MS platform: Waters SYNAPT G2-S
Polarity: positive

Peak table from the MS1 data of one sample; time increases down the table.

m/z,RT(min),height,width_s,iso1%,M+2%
205.122,2.75,1.7e3,25,-,-
201.164,2.75,1.7e3,29,-,-
223.133,2.75,1.5e3,37,-,-
217.122,2.75,9.5e2,65,-,-
251.164,2.75,8.1e2,42,-,-
179.070,2.81,2.6e3,17,-,-
161.060,2.81,2.1e3,61,-,-
413.177,2.81,2.1e3,17,-,-
163.112,2.81,1.7e3,49,-,-
175.076,2.81,1.4e3,15,-,-
161.133,2.81,1.3e3,73,-,-
187.126,2.81,7.3e2,25,-,-
346.132,2.89,9.4e2,25,-,-
171.149,2.89,8.2e2,218,-,-
245.117,2.89,6.1e2,24,-,-
421.146,2.95,3.0e3,57,-,-
297.112,2.95,2.9e3,32,-,-
249.111,2.95,2.8e3,28,-,-
480.186,2.95,2.6e3,15,-,-
167.071,2.95,1.7e3,37,-,-
445.167,2.95,9.8e2,49,-,-
237.149,2.95,8.0e2,44,-,-
163.075,3.00,3.1e3,15,-,-
471.219,3.00,3.0e3,37,-,-
175.148,3.00,1.7e3,15,-,-
283.150,3.00,8.1e2,15,-,-
307.150,3.00,6.2e2,20,-,-
217.105,3.00,4.5e2,35,-,-
235.096,3.09,2.7e3,28,-,-
323.146,3.09,2.3e3,20,-,-
405.114,3.09,1.6e3,25,-,-
297.131,3.09,1.5e3,44,-,-
265.120,3.09,1.4e3,28,-,-
264.123,3.09,1.3e3,49,-,-
451.157,3.09,7.2e2,49,-,-
187.149,3.09,4.0e2,20,-,-
123.081,3.14,3.1e3,25,-,-
209.079,3.14,2.9e3,24,-,-
311.183,3.14,2.8e3,25,-,-
140.068,3.14,2.1e3,40,-,-
225.043,3.14,1.5e3,37,-,-
355.134,3.14,1.3e3,28,-,-
471.183,3.14,1.1e3,29,-,-
479.122,3.14,9.1e2,44,-,-
219.174,3.14,8.3e2,78,-,-
299.168,3.22,2.9e3,12,-,-
469.168,3.22,2.6e3,21,-,-
173.097,3.22,2.1e3,17,-,-
265.142,3.22,1.9e3,28,-,-
297.167,3.22,1.6e3,37,-,-
302.143,3.22,1.0e3,28,-,-
252.125,3.22,1.0e3,21,-,-
465.172,3.22,9.6e2,41,-,-
411.164,3.22,7.7e2,25,-,-
337.162,3.28,2.0e3,25,-,-
247.133,3.28,2.0e3,65,-,-
253.142,3.28,1.7e3,53,-,-
428.160,3.28,1.2e3,24,-,-
294.137,3.28,7.0e2,40,-,-
229.084,3.28,6.4e2,35,-,-
146.060,3.36,2.6e3,15,-,-
326.195,3.36,2.2e3,28,-,-
273.167,3.36,2.1e3,15,-,-
280.117,3.36,1.8e3,28,-,-
229.122,3.36,1.4e3,37,-,-
303.076,3.36,1.0e3,20,-,-
207.032,3.36,9.1e2,25,-,-
187.112,3.36,8.5e2,57,-,-
159.081,3.36,6.6e2,24,-,-
357.188,3.36,6.5e2,32,-,-
231.102,3.42,1.8e3,24,-,-
229.141,3.42,1.4e3,37,-,-
203.108,3.42,1.3e3,53,-,-
431.189,3.42,1.1e3,32,-,-
505.130,3.42,9.9e2,44,-,-
215.143,3.42,5.6e2,28,-,-
250.112,3.48,2.3e3,24,-,-
291.120,3.48,1.4e3,15,-,-
409.183,3.48,1.1e3,25,-,-
352.212,3.56,2.5e3,32,-,-
429.185,3.56,2.2e3,25,-,-
321.181,3.56,2.2e3,25,-,-
455.224,3.56,2.1e3,45,-,-
125.096,3.56,1.8e3,17,-,-
145.065,3.56,1.7e3,25,-,-
109.102,3.56,1.6e3,25,-,-
305.136,3.56,1.6e3,32,-,-
414.269,3.56,7.5e2,117,-,-
335.146,3.56,7.0e2,37,-,-
170.073,3.62,2.8e3,28,-,-
339.086,3.62,2.6e3,32,-,-
447.195,3.62,2.6e3,17,-,-
309.168,3.62,2.1e3,25,-,-
469.177,3.62,2.1e3,17,-,-
169.065,3.62,2.0e3,25,-,-
139.055,3.62,5.5e2,28,-,-
168.102,3.70,1.3e3,33,-,-
424.165,3.70,6.8e2,48,-,-
359.130,3.75,2.6e3,21,-,-
471.218,3.75,2.1e3,17,-,-
